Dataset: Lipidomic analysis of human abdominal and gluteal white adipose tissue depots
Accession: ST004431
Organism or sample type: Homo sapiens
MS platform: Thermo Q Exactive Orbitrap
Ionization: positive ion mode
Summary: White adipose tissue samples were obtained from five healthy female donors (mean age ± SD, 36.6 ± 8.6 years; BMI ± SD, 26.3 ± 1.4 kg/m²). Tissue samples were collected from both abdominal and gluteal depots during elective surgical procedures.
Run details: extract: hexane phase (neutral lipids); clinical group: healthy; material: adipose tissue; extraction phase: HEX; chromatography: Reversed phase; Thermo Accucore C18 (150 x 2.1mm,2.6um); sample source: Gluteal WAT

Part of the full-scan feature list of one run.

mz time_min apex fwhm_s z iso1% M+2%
767.6602 6.73 7.0e4 27 - - -
508.4585 6.77 3.3e5 56 - - -
266.1733 6.77 2.2e5 64 - - -
302.2332 6.77 7.8e4 35 - - -
712.6092 6.77 7.7e4 88 - - -
336.1294 6.77 7.2e4 29 - - -
376.2707 6.77 6.0e4 66 - - -
478.3903 6.82 1.1e6 58 - - -
338.3425 6.82 8.5e5 13 1 24 -
502.4115 6.82 3.9e5 48 - - -
471.2884 6.82 3.3e5 32 1 30 -
360.3249 6.82 2.1e5 11 - - -
971.7535 6.82 1.6e5 40 - - -
400.4158 6.82 1.1e5 27 - - -
354.8952 6.82 5.9e4 21 - - -
327.2535 6.86 9.2e5 43 1 17 -
446.3166 6.86 3.1e5 11 - - -
966.7978 6.86 9.5e4 35 - - -
426.3950 6.86 9.1e4 19 - - -
483.8806 6.86 7.7e4 19 - - -
342.2281 6.86 6.8e4 27 - - -
552.1982 6.91 1.0e6 32 1 50 29
509.3254 6.91 9.5e5 37 1 33 -
475.3466 6.91 2.3e5 11 - - -
294.8790 6.91 7.8e4 112 - - -
602.4286 6.91 7.2e4 29 - - -
682.4985 6.91 5.9e4 24 - - -
464.4321 6.95 3.2e5 50 1 31 -
445.3326 7.00 2.0e5 27 - - -
371.1019 7.00 1.5e5 32 - - -
467.3146 7.00 1.4e5 27 - - -
972.7571 7.00 9.4e4 35 - - -
267.2325 7.00 9.3e4 226 - - -
358.1512 7.00 9.0e4 136 - - -
478.8449 7.00 7.0e4 61 - - -
776.2338 7.04 8.0e5 11 1 69 55
612.1653 7.04 1.2e5 27 - - -
322.2724 7.04 6.6e4 50 - - -
710.4922 7.08 4.4e5 11 - - -
687.4161 7.08 3.3e5 11 - - -
969.7386 7.08 1.5e5 16 - - -
964.7831 7.08 1.1e5 19 1 62 -
568.4586 7.13 6.3e5 11 - - -
376.3066 7.13 2.0e5 634 - - -
307.8573 7.13 1.0e5 448 - - -
427.3583 7.13 9.4e4 13 - - -
272.2226 7.13 6.6e4 109 - - -
420.4057 7.17 3.4e5 48 1 27 -
403.3788 7.17 1.4e5 27 - - -
686.4969 7.17 7.1e4 93 - - -
356.2894 7.17 7.1e4 27 - - -
479.3936 7.22 3.5e5 56 - - -
447.2794 7.22 1.6e5 381 - - -
447.3740 7.22 1.0e5 16 - - -
469.3936 7.22 8.7e4 27 - - -
261.1120 7.22 7.8e4 27 - - -
268.1995 7.22 7.7e4 296 - - -
483.8432 7.22 7.0e4 21 - - -
510.3567 7.26 3.7e5 24 1 34 -
411.1200 7.26 7.4e4 27 - - -
746.5639 7.26 7.2e4 37 - - -
325.2379 7.26 6.2e4 64 - - -
536.4333 7.30 1.1e5 35 - - -
337.2742 7.30 6.2e4 35 - - -
603.5358 7.30 6.1e4 21 - - -
915.6699 7.35 1.3e6 19 1 67 19
537.3142 7.35 1.1e6 11 1 34 -
582.3719 7.35 7.3e5 11 - - -
366.3737 7.35 4.7e5 11 - - -
554.3406 7.35 4.1e5 11 - - -
559.2956 7.35 3.9e5 11 - - -
289.1802 7.35 1.8e5 37 - - -
492.3677 7.35 1.2e5 43 - - -
636.5576 7.35 9.2e4 256 - - -
655.5720 7.35 8.7e4 288 - - -
753.6446 7.35 8.1e4 221 - - -
520.3340 7.35 7.7e4 56 - - -
301.9008 7.35 6.6e4 40 - - -
322.1867 7.35 6.4e4 16 - - -
859.6071 7.39 2.3e5 24 - - -
376.3792 7.39 1.7e5 40 - - -
359.3527 7.39 1.5e5 45 - - -
299.2223 7.39 8.3e4 282 - - -
448.2930 7.39 8.2e4 272 - - -
767.6601 7.39 7.2e4 40 - - -
598.5069 7.39 6.2e4 64 - - -
736.6104 7.39 5.6e4 27 - - -
414.4315 7.44 2.7e5 24 1 31 -
281.2118 7.44 8.7e4 245 - - -
458.3489 7.44 7.9e4 293 - - -
915.7072 7.48 4.4e5 8 1 71 -
302.2332 7.48 6.6e4 24 - - -
448.3917 7.53 5.9e5 11 - - -
427.3791 7.53 3.3e5 16 - - -
431.3527 7.53 3.2e5 11 - - -
444.4059 7.53 2.1e5 16 - - -
472.4374 7.53 1.7e5 29 - - -
315.2538 7.53 7.9e4 186 - - -
740.6400 7.53 7.1e4 69 - - -
275.2011 7.53 5.9e4 42 - - -
556.3653 7.57 1.4e5 24 - - -
304.1550 7.57 7.6e4 210 - - -
287.2417 7.57 6.5e4 32 - - -
307.1909 7.61 4.6e5 13 - - -
425.3637 7.61 3.6e5 40 1 28 -
649.4031 7.61 3.6e5 11 - - -
447.3807 7.61 1.9e5 43 - - -
470.4211 7.61 1.6e5 48 - - -
447.3220 7.61 1.4e5 37 - - -
492.4433 7.61 9.4e4 29 - - -
594.4470 7.61 8.9e4 24 - - -
522.8536 7.61 5.9e4 21 - - -
506.4218 7.66 1.3e6 32 1 36 6
915.6692 7.66 6.9e5 13 1 64 -
929.6855 7.66 2.1e5 11 - - -
966.7984 7.66 1.0e5 11 - - -
865.7698 7.66 7.2e4 69 - - -
342.2281 7.66 6.8e4 53 - - -
499.0803 7.66 6.6e4 50 - - -
462.3671 7.75 8.0e5 32 1 19 -
726.0236 7.75 7.4e4 138 - - -
463.3203 7.75 5.9e4 13 - - -
499.3197 7.79 7.3e5 29 1 33 -
417.3468 7.79 7.5e4 99 - - -
686.4976 7.79 6.8e4 157 - - -
514.8784 7.79 6.4e4 29 - - -
601.9420 7.79 6.4e4 24 - - -
352.3579 7.84 1.3e5 26 - - -
375.8448 7.84 7.5e4 226 - - -
513.3895 7.84 7.0e4 37 - - -
545.3827 7.84 6.8e4 11 - - -
411.1201 7.84 6.6e4 24 - - -
294.8791 7.84 5.8e4 32 - - -
540.4275 7.88 4.5e5 26 1 37 -
362.2908 7.88 7.9e4 282 - - -
483.8436 7.88 7.6e4 34 - - -
344.2437 7.88 6.8e4 179 - - -
258.2071 7.88 6.0e4 53 - - -
377.3272 7.92 7.7e4 245 - - -
438.3499 7.92 7.0e4 53 - - -
452.4111 7.97 3.0e5 11 - - -
767.6603 7.97 6.0e4 19 - - -
355.2849 8.01 8.0e5 32 1 20 -
517.9035 8.01 1.0e5 127 - - -
558.4744 8.01 8.2e4 24 - - -
520.3338 8.01 6.7e4 18 - - -
516.4672 8.01 6.1e4 11 - - -
850.2530 8.06 6.5e5 13 1 73 60
694.4610 8.06 5.0e5 11 - - -
530.4428 8.06 3.0e5 26 1 35 -
722.4909 8.06 1.8e5 11 - - -
546.4896 8.06 1.7e5 26 - - -
623.4543 8.06 9.2e4 146 - - -
328.2572 8.06 8.8e4 42 - - -
686.1831 8.06 8.8e4 13 - - -
453.8626 8.06 7.6e4 248 - - -
374.0639 8.06 7.4e4 96 - - -
475.3111 8.06 5.7e4 18 - - -
536.4690 8.10 2.0e5 11 - - -
369.2641 8.10 6.7e4 53 - - -
409.2726 8.10 6.5e4 83 - - -
479.2627 8.10 6.5e4 34 - - -
295.2129 8.10 6.4e4 29 - - -
602.4284 8.10 5.7e4 21 - - -
626.2170 8.14 1.4e6 21 1 60 39
467.3178 8.14 2.6e5 16 - - -
371.1019 8.14 9.5e4 16 - - -
391.8301 8.14 6.5e4 45 - - -
269.1754 8.14 6.5e4 248 - - -
302.2333 8.14 5.9e4 21 - - -
497.3617 8.19 2.9e5 35 1 34 -
289.2744 8.19 8.1e4 67 - - -
261.2220 8.19 5.7e4 16 - - -
475.3798 8.23 2.4e5 40 1 34 -
520.4373 8.23 1.2e5 42 - - -
372.1367 8.23 1.2e5 464 - - -
325.2379 8.23 6.2e4 85 - - -
582.4745 8.28 4.0e5 11 - - -
447.3840 8.28 1.8e5 11 - - -
470.3518 8.28 5.6e4 19 - - -
429.1233 8.28 5.5e4 24 - - -
569.3651 8.32 2.4e5 21 1 33 -
601.4404 8.32 7.9e4 40 - - -
513.3367 8.32 7.0e4 21 - - -
527.3697 8.32 6.1e4 24 - - -
576.4671 8.37 4.2e5 19 1 33 -
585.3602 8.37 8.1e4 13 - - -
472.3644 8.37 5.8e4 82 - - -
261.0930 8.37 5.8e4 24 - - -
862.7511 8.37 5.7e4 56 - - -
933.7770 8.41 9.2e5 11 1 66 20
450.3474 8.41 4.7e5 13 - - -
569.3863 8.41 3.6e5 16 1 31 -
428.3655 8.41 2.9e5 13 - - -
564.4306 8.41 2.6e5 21 1 44 -
978.8350 8.41 2.4e5 11 - - -
427.3581 8.41 1.8e5 13 - - -
592.4614 8.41 7.4e4 13 - - -
315.2729 8.41 5.8e4 48 - - -
971.7326 8.45 1.7e5 11 - - -
1192.8051 8.45 1.6e5 16 - - -
341.2331 8.45 6.6e4 72 - - -
746.5659 8.45 6.4e4 72 - - -
328.2573 8.45 6.2e4 21 - - -
546.4897 8.50 1.3e5 24 - - -
395.3319 8.54 3.5e5 11 - - -
520.3339 8.54 6.2e4 56 - - -
866.7801 8.54 6.1e4 61 - - -
495.8351 8.54 5.6e4 40 - - -
402.3590 8.54 5.2e4 19 - - -
494.5672 8.59 1.8e5 27 - - -
385.8737 8.59 9.6e4 357 - - -
532.8828 8.59 5.3e4 21 - - -
327.2173 8.63 5.9e4 27 - - -
369.2645 8.63 5.2e4 29 - - -
483.8437 8.68 6.8e4 37 - - -
644.4940 8.68 5.3e4 27 - - -
698.5000 8.72 1.1e5 11 - - -
494.8311 8.72 5.5e4 32 - - -
560.8734 8.72 4.7e4 32 - - -
409.3113 8.77 2.5e5 11 - - -
317.8861 8.77 1.1e5 405 - - -
511.3779 8.77 8.6e4 21 - - -
422.3428 8.81 3.1e5 11 - - -
470.3519 8.81 5.6e4 13 - - -
609.3270 8.85 1.4e5 11 - - -
359.2056 8.85 8.7e4 285 - - -
257.1373 8.85 6.6e4 154 - - -
510.3917 8.85 6.0e4 13 - - -
438.3482 8.90 7.0e5 13 1 29 -
416.3645 8.90 4.3e5 11 - - -
433.3683 8.90 7.6e4 13 - - -
293.1742 8.90 5.4e4 13 - - -
469.3668 8.94 4.4e5 13 1 24 -
431.3803 8.94 9.3e4 11 - - -
317.1157 8.94 7.3e4 157 - - -
337.2357 8.94 7.2e4 101 - - -
504.3215 8.99 5.7e4 35 - - -
490.8708 8.99 5.1e4 19 - - -
924.2722 9.03 5.4e5 11 1 84 72
351.1001 9.03 1.9e5 205 - - -
383.3318 9.03 8.6e4 35 - - -
346.8810 9.03 6.4e4 96 - - -
261.0930 9.03 5.6e4 29 - - -
616.4611 9.03 5.2e4 29 - - -
371.3277 9.03 5.1e4 24 - - -
607.3928 9.08 3.7e5 11 - - -
652.4508 9.08 2.5e5 8 - - -
369.8886 9.08 1.4e5 320 - - -
499.0802 9.08 6.8e4 40 - - -
865.7701 9.12 7.2e4 67 - - -
449.3615 9.12 6.5e4 19 - - -
586.4394 9.17 3.0e5 11 - - -
270.2798 9.17 8.4e4 160 - - -
349.0609 9.17 7.5e4 85 - - -
342.8695 9.17 5.7e4 48 - - -
297.2067 9.17 4.8e4 21 - - -
558.4742 9.26 2.5e5 24 1 33 -
640.5889 9.26 2.5e5 27 1 43 -
792.6726 9.26 5.9e4 30 - - -
647.4239 9.30 7.0e5 11 1 42 -
738.5237 9.30 4.4e5 11 - - -
710.4922 9.30 3.8e5 11 - - -
383.3163 9.30 2.3e5 21 - - -
356.2889 9.30 1.6e5 27 - - -
586.5058 9.30 6.9e4 16 - - -
479.2629 9.30 6.8e4 43 - - -
261.2220 9.30 6.0e4 48 - - -
881.7605 9.30 6.0e4 22 - - -
373.9006 9.30 5.9e4 51 - - -
547.4009 9.35 7.9e5 11 1 37 -
569.3826 9.35 6.0e5 11 1 37 -
592.4588 9.35 2.0e5 13 - - -
302.1451 9.35 1.2e5 232 - - -
532.3858 9.35 8.7e4 282 2 67 -
322.1868 9.35 6.8e4 157 - - -
272.2227 9.35 6.1e4 72 - - -
312.2258 9.35 5.8e4 64 - - -
327.2171 9.35 5.8e4 27 - - -
780.6724 9.35 5.2e4 19 - - -
505.3533 9.39 9.3e4 226 - - -
371.1021 9.39 6.8e4 27 - - -
351.2536 9.39 6.6e4 16 - - -
836.7351 9.39 6.6e4 56 - - -
916.7981 9.39 5.6e4 35 - - -
905.7651 9.39 5.6e4 53 - - -
485.3616 9.43 2.2e5 19 1 33 -
554.4797 9.43 2.0e5 16 - - -
559.4352 9.43 1.6e5 13 - - -
342.2281 9.43 6.5e4 53 - - -
536.1670 9.48 1.2e6 19 1 43 29
290.8672 9.48 1.3e5 376 - - -
503.4127 9.48 9.6e4 48 - - -
918.8129 9.48 8.6e4 280 - - -
674.4127 9.48 8.5e4 226 - - -
427.8475 9.48 7.9e4 280 - - -
376.2705 9.48 7.1e4 30 - - -
712.6096 9.48 7.0e4 141 - - -
739.6291 9.48 6.8e4 192 - - -
363.2291 9.48 6.8e4 75 - - -
754.6552 9.48 6.2e4 59 - - -
767.6606 9.48 6.1e4 67 - - -
472.3643 9.48 6.0e4 19 - - -
468.3377 9.52 1.3e6 11 1 25 -
493.3905 9.52 3.2e5 16 - - -
474.3073 9.52 2.1e5 331 - - -
331.0029 9.52 1.6e5 320 - - -
580.4951 9.52 1.4e5 11 - - -
618.3498 9.52 1.2e5 317 - - -
422.8827 9.52 8.7e4 250 - - -
251.0007 9.52 7.8e4 242 - - -
746.5652 9.52 7.5e4 59 - - -
337.2743 9.52 7.1e4 61 - - -
259.1911 9.52 6.7e4 91 - - -
554.4183 9.52 6.4e4 93 - - -
546.8328 9.52 6.4e4 85 - - -
460.2935 9.52 5.6e4 27 - - -
607.3928 9.57 7.4e5 11 1 43 -
652.4506 9.57 5.4e5 11 - - -
624.4193 9.57 4.4e5 11 - - -
629.3744 9.57 3.0e5 11 - - -
740.6403 9.57 6.7e4 120 - - -
603.5356 9.57 5.9e4 43 - - -
396.3682 9.61 1.1e5 373 - - -
370.1292 9.61 8.3e4 258 - - -
328.3581 9.61 7.8e4 229 - - -
490.8709 9.61 6.3e4 24 - - -
308.2802 9.66 8.3e4 250 - - -
462.3450 9.66 7.3e4 19 - - -
601.4421 9.66 7.1e4 91 - - -
341.2695 9.66 6.8e4 56 - - -
443.8334 9.66 6.1e4 56 - - -
514.8783 9.66 6.1e4 107 - - -
480.4425 9.70 2.0e5 11 - - -
893.8011 9.70 9.9e4 296 - - -
652.5529 9.70 8.9e4 280 - - -
494.8310 9.70 6.2e4 29 - - -
505.4243 9.70 6.1e4 16 - - -
532.8834 9.70 6.0e4 51 - - -
539.4088 9.74 2.5e5 37 1 39 -
562.4846 9.74 1.1e5 32 - - -
354.8953 9.74 8.2e4 141 - - -
778.6567 9.74 7.9e4 307 - - -
328.3217 9.74 6.9e4 43 - - -
866.7796 9.74 5.8e4 40 - - -
479.2629 9.74 5.4e4 21 - - -
469.3937 9.79 7.0e4 184 - - -
598.5067 9.79 6.6e4 80 - - -
656.5831 9.79 6.5e4 155 - - -
302.2332 9.79 6.2e4 80 - - -
836.7354 9.79 5.6e4 32 - - -
606.5108 9.83 1.6e5 13 - - -
391.1082 9.88 6.0e4 27 - - -
522.5988 9.92 2.6e5 35 1 39 -
664.4538 9.92 1.1e5 16 - - -
337.2359 9.92 6.3e4 48 - - -
647.4242 9.97 1.6e5 19 - - -
758.5720 9.97 1.0e5 27 - - -
312.2259 9.97 5.7e4 32 - - -
528.3920 9.97 4.9e4 21 - - -
998.2911 10.01 3.9e5 11 1 94 92
558.4722 10.01 8.1e4 11 - - -
504.8611 10.01 7.7e4 181 - - -
519.4400 10.05 2.0e5 45 1 42 -
258.2071 10.05 5.5e4 27 - - -
644.4939 10.10 5.5e4 21 - - -
476.3595 10.14 8.1e4 208 - - -
257.1370 10.14 7.4e4 51 - - -
396.9078 10.14 7.1e4 224 - - -
460.2935 10.14 5.2e4 13 - - -
301.1417 10.19 6.6e5 208 - - -
335.1260 10.19 5.1e5 221 1 22 -
493.1233 10.19 1.0e5 315 - - -
546.8329 10.19 6.8e4 19 - - -
448.3877 10.19 6.5e4 32 - - -
481.2853 10.19 6.4e4 40 - - -
439.8729 10.19 5.6e4 37 - - -
509.5058 10.23 5.5e5 13 1 33 -
531.4874 10.23 2.6e5 11 - - -
521.3197 10.28 4.3e5 11 - - -
554.4285 10.28 1.6e5 30 - - -
891.7855 10.28 1.0e5 269 - - -
261.1117 10.28 8.1e4 181 - - -
372.0668 10.28 7.0e4 155 - - -
424.2037 10.28 5.8e4 24 - - -
446.8891 10.28 5.6e4 27 - - -
425.1354 10.32 1.7e5 365 - - -
511.3563 10.32 1.3e5 16 - - -
505.8646 10.32 1.2e5 312 - - -
328.0821 10.32 1.1e5 365 - - -
586.5424 10.32 9.5e4 280 - - -
411.1200 10.32 7.6e4 128 - - -
325.2015 10.32 7.1e4 176 - - -
371.3277 10.32 6.3e4 11 - - -
452.2350 10.32 6.2e4 22 - - -
369.3525 10.37 1.2e6 13 1 29 -
518.4582 10.37 9.1e5 19 1 39 -
473.4002 10.37 8.2e5 19 1 36 -
357.1478 10.37 7.0e5 83 1 20 -
531.4423 10.37 5.9e5 22 1 37 -
